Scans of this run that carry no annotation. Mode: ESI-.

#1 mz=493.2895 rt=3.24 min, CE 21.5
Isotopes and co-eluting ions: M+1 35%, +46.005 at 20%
163.0325 (100), 493.2910 (10)

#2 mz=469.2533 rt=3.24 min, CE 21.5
68.9941 (5), 112.9842 (46), 131.0602 (7), 163.0325 (47), 337.2170 (2), 469.2475 (100)

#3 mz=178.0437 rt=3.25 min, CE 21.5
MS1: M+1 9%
134.8545 (2), 134.8741 (7), 134.9867 (6), 145.0397 (3), 146.0473 (16), 150.9524 (4), 161.0110 (2), 162.0247 (58), 178.0435 (100)

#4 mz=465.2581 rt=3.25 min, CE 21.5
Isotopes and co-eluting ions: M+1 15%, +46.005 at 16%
69.9875 (7), 69.9919 (4), 163.0325 (100)

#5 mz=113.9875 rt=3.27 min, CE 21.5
68.9943 (100), 69.9976 (78), 97.9299 (77), 113.9875 (17)

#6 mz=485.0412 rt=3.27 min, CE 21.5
53.9276 (5), 158.9744 (4), 196.0373 (9), 287.2864 (6), 288.2927 (100)

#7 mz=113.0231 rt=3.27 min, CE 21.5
68.9942 (100)

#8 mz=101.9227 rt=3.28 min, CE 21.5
99.9243 (100), 101.9227 (43)

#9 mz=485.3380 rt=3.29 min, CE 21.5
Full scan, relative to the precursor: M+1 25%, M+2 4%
53.9276 (5), 196.0373 (9), 288.2927 (100), 485.3380 (88)

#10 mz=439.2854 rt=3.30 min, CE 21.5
68.9942 (3), 112.9842 (45), 162.0253 (3), 163.0326 (4), 325.0587 (56), 326.0609 (5), 439.2857 (100)

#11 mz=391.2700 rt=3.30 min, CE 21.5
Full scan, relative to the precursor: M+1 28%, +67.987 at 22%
50.4377 (22), 65.8667 (20), 70.9829 (100), 90.5531 (19), 92.4721 (24), 94.9912 (19), 160.6650 (22), 255.2323 (61)

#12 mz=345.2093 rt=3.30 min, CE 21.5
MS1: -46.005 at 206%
92.8953 (6), 147.0550 (10), 152.0195 (5), 162.0252 (13), 163.0327 (100), 164.1080 (6), 219.0576 (9), 275.9978 (5), 285.1907 (12), 299.2017 (97), 317.2057 (41)

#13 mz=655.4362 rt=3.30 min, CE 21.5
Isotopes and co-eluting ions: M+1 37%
112.9842 (10), 115.9196 (6), 158.9745 (10), 163.0327 (8), 165.9783 (6), 299.2016 (100), 340.2042 (8), 355.2278 (32)

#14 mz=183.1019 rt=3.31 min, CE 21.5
68.9943 (13), 112.9842 (72), 116.9275 (11), 138.8683 (15), 139.1117 (100), 139.9064 (8), 157.1100 (5), 167.1611 (5), 183.1016 (27)

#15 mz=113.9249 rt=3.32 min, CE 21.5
57.9195 (1), 68.9942 (13), 69.9976 (13), 97.9299 (13), 113.9249 (100)

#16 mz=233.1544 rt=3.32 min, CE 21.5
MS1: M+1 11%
68.0651 (1), 83.0485 (1), 90.8605 (1), 129.0182 (1), 129.8633 (1), 160.0938 (1), 163.0320 (1), 233.1543 (100)

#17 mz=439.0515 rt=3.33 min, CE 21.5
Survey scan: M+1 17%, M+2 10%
68.9942 (7), 112.9842 (72), 163.0324 (9), 325.0589 (100)

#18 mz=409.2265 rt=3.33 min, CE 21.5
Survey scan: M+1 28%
68.9929 (36), 152.9854 (13), 163.0326 (6), 255.2328 (18), 409.2270 (100)

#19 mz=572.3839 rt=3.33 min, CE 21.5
56.9305 (5), 163.0329 (4), 287.2862 (31), 288.2934 (5), 512.3626 (100), 513.3683 (19)

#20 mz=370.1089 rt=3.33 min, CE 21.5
99.9244 (63), 100.9323 (21), 105.0583 (11), 115.9192 (58), 144.9222 (31), 171.9001 (10), 265.9654 (11), 325.1110 (100)

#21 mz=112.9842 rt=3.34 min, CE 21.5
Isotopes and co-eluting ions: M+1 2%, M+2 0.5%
68.9942 (100), 112.9842 (9)

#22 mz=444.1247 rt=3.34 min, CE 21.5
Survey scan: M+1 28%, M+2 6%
99.9244 (62), 100.9322 (16), 115.9193 (36), 144.9223 (44), 399.1270 (100), 400.1350 (5)

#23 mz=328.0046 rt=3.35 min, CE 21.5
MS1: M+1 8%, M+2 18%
70.8855 (6), 162.0245 (5), 165.9780 (100), 328.0043 (26)

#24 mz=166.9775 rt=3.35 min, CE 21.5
57.9745 (1), 135.0093 (1), 166.9813 (100)

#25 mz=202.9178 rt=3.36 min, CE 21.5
69.0102 (74), 69.0144 (27), 83.0487 (7), 99.9243 (10), 114.9374 (100), 115.9189 (4), 116.9269 (5), 139.1488 (5), 141.0912 (5), 146.1433 (4), 158.9272 (18), 160.8918 (15)

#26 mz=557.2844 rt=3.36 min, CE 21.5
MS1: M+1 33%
163.0325 (100), 219.0595 (33), 288.2936 (10), 393.2465 (5), 557.2791 (6)

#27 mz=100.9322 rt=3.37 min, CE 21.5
99.9243 (24), 100.8985 (1), 100.9246 (19), 100.9321 (100)

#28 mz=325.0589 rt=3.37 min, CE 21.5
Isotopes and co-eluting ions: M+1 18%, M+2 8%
69.1009 (3), 162.0247 (29), 163.0325 (15), 325.0588 (100)

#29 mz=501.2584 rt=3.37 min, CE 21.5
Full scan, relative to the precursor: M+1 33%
163.0325 (100), 501.2581 (53)

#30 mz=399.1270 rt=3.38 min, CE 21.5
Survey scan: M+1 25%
99.9249 (1), 100.9324 (2), 115.9195 (3), 163.0327 (1), 165.0284 (1), 381.1154 (2), 399.1269 (100)

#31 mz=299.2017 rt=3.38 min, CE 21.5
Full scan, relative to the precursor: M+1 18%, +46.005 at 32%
69.0954 (9), 299.2016 (100)

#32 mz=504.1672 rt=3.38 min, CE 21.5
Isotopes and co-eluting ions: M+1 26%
53.0032 (1), 56.0198 (6), 57.8921 (1), 150.0009 (8), 163.0324 (3), 164.0357 (1), 165.0283 (5), 165.9780 (1), 166.0316 (1), 177.0906 (2), 307.2623 (1), 314.0680 (3), 491.5094 (1), 504.1674 (100)

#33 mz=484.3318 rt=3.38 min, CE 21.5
100.9321 (6), 115.9193 (11), 158.9745 (27), 163.0327 (4), 196.0372 (11), 287.2863 (100), 288.2927 (9), 352.1999 (6), 484.3313 (92)

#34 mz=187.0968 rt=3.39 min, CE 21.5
54.0223 (3), 58.0082 (3), 85.9877 (4), 99.9243 (5), 113.9250 (10), 115.9195 (4), 116.9285 (3), 116.9378 (3), 125.0960 (43), 142.8967 (10), 143.8979 (10), 158.8920 (12), 159.8927 (14), 187.0970 (100)

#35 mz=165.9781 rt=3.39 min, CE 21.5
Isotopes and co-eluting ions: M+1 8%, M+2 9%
134.0055 (1), 165.9780 (100)

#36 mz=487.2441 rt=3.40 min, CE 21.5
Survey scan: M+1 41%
158.9744 (2), 163.0330 (1), 165.9778 (1), 288.2924 (3), 289.2961 (3), 290.2991 (5), 311.1237 (1), 323.1232 (2), 487.2426 (100)

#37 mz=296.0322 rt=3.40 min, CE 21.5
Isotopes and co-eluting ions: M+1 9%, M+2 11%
127.0282 (1), 171.1017 (1), 195.1380 (1), 200.8571 (1), 264.0604 (1), 277.2176 (2), 278.2199 (1), 296.0322 (100)

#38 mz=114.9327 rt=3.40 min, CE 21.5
68.9942 (6), 97.9300 (9), 99.9243 (94), 114.9327 (100)

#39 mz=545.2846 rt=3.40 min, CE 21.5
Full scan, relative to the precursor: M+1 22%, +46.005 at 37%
163.0325 (100), 499.2427 (12), 545.2820 (16)

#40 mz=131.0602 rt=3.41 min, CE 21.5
87.0436 (7), 98.9376 (4), 99.9243 (21), 113.9249 (68), 131.0603 (100)

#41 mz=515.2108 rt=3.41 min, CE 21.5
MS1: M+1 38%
57.9471 (8), 100.9323 (14), 112.9839 (10), 115.9193 (40), 155.0203 (10), 158.9745 (75), 159.8931 (8), 163.0324 (100), 472.2803 (10)

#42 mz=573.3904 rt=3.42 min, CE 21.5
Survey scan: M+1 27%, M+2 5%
57.0423 (6), 288.2927 (30), 513.3692 (100)

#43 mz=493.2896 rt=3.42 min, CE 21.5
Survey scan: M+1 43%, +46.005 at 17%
69.0165 (6), 163.0325 (100), 493.2897 (11)

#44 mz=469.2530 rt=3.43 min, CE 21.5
68.9943 (3), 112.9842 (34), 131.0603 (2), 162.0253 (3), 163.0325 (47), 469.2472 (100)

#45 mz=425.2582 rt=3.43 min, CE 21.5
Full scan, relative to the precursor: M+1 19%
66.9106 (1), 163.0325 (2), 261.9505 (8), 262.9514 (1), 361.0188 (1), 425.2581 (100)

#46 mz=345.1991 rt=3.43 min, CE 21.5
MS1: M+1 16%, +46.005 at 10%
147.0554 (6), 162.0256 (4), 163.0325 (43), 299.2021 (23), 317.1702 (2), 317.2060 (23), 345.2006 (100)

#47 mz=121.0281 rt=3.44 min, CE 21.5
70.8342 (2), 70.8367 (3), 70.8408 (11), 70.8441 (3), 121.0282 (100)

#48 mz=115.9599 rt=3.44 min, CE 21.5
99.9243 (100), 115.9595 (6)

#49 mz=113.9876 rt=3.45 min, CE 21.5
58.0488 (4), 68.9943 (100), 69.9977 (98), 97.9298 (98), 113.9878 (14)

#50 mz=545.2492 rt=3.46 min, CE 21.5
163.0325 (100), 499.2430 (10)

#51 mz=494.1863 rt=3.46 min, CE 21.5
163.0325 (100), 164.0362 (33), 165.9781 (50), 269.2487 (26)

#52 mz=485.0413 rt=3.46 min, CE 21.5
53.9276 (6), 196.0374 (10), 287.2864 (7), 288.2927 (100)

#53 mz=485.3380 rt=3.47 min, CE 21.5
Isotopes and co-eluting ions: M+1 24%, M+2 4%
53.9275 (5), 196.0373 (8), 288.2927 (100), 485.3380 (95)

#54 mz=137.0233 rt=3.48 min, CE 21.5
93.0331 (100), 106.0222 (5), 137.0233 (76)

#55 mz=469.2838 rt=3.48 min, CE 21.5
68.9697 (12), 68.9739 (12), 68.9943 (4), 112.9843 (47), 131.0602 (4), 163.0326 (100)

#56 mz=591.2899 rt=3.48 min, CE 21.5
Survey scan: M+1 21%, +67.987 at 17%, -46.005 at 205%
70.9648 (20), 71.9653 (4), 128.9045 (5), 163.0326 (100), 316.7409 (5), 371.7335 (5), 545.2839 (31)

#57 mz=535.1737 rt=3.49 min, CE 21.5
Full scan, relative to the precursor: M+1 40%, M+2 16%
163.0326 (100), 165.9780 (13), 368.1880 (5)

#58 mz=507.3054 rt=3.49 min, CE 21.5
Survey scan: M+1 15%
163.0325 (100), 507.3088 (9)

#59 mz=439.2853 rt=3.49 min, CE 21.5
68.9943 (3), 112.9843 (33), 163.0325 (5), 325.0588 (41), 326.0618 (2), 439.2856 (100)

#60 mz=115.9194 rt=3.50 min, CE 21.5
99.9244 (10), 115.9194 (100)

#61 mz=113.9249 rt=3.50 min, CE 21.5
68.9943 (15), 69.9976 (14), 97.9299 (11), 113.9249 (100)

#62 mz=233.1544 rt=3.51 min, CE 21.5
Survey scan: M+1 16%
205.0435 (1), 233.1544 (100)

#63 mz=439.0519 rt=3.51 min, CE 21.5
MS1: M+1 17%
68.9943 (6), 112.9843 (70), 163.0327 (10), 325.0587 (100)

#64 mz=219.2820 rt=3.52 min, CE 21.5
219.1304 (1), 219.1749 (100), 219.2105 (1), 219.2191 (1)

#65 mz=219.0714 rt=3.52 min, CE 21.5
70.0357 (100)

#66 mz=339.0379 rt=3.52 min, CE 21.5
52.0546 (2), 67.0926 (2), 94.1273 (3), 98.8974 (3), 163.1117 (5), 176.0042 (29), 177.0117 (11), 186.7855 (2), 248.8249 (4), 321.2083 (11), 339.0381 (100)

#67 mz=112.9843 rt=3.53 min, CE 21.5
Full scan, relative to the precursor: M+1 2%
68.9943 (100), 112.9842 (10)

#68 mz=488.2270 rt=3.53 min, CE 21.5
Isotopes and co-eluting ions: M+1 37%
150.0008 (100), 165.9780 (5), 390.1208 (5)

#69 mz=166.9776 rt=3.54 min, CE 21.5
57.9744 (1), 135.0093 (1), 166.9813 (100)

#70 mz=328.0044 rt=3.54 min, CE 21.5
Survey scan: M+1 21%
162.0242 (9), 164.0200 (4), 165.9781 (100), 328.0043 (22)

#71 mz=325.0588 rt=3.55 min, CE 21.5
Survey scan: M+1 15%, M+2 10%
161.0170 (1), 162.0246 (30), 163.0325 (15), 325.0588 (100)

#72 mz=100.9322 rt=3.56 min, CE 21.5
83.9292 (1), 100.9322 (100)

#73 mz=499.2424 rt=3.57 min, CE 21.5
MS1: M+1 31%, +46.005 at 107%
51.0656 (1), 69.9815 (1), 142.0374 (1), 163.0327 (14), 163.1125 (1), 222.0068 (1), 244.0433 (1), 323.1222 (3), 499.2426 (100)

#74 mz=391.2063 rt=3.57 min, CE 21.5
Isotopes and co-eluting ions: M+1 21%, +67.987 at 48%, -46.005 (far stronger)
63.0022 (16), 163.0323 (22), 345.2007 (100)

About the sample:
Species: Solanum lycopersicum
Acquired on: Thermo Q Exactive Plus Orbitrap
Sample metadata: material: roots; strain: Moneymaker; treatment: control (no waterlogging); method: C30 reversed phase, negative mode; extract: isopropanol/chloroform/methanol lipid extraction; chromatography: Reversed phase; Thermo Accucore C30 (150 x 2.1mm,2.6um)
Dataset: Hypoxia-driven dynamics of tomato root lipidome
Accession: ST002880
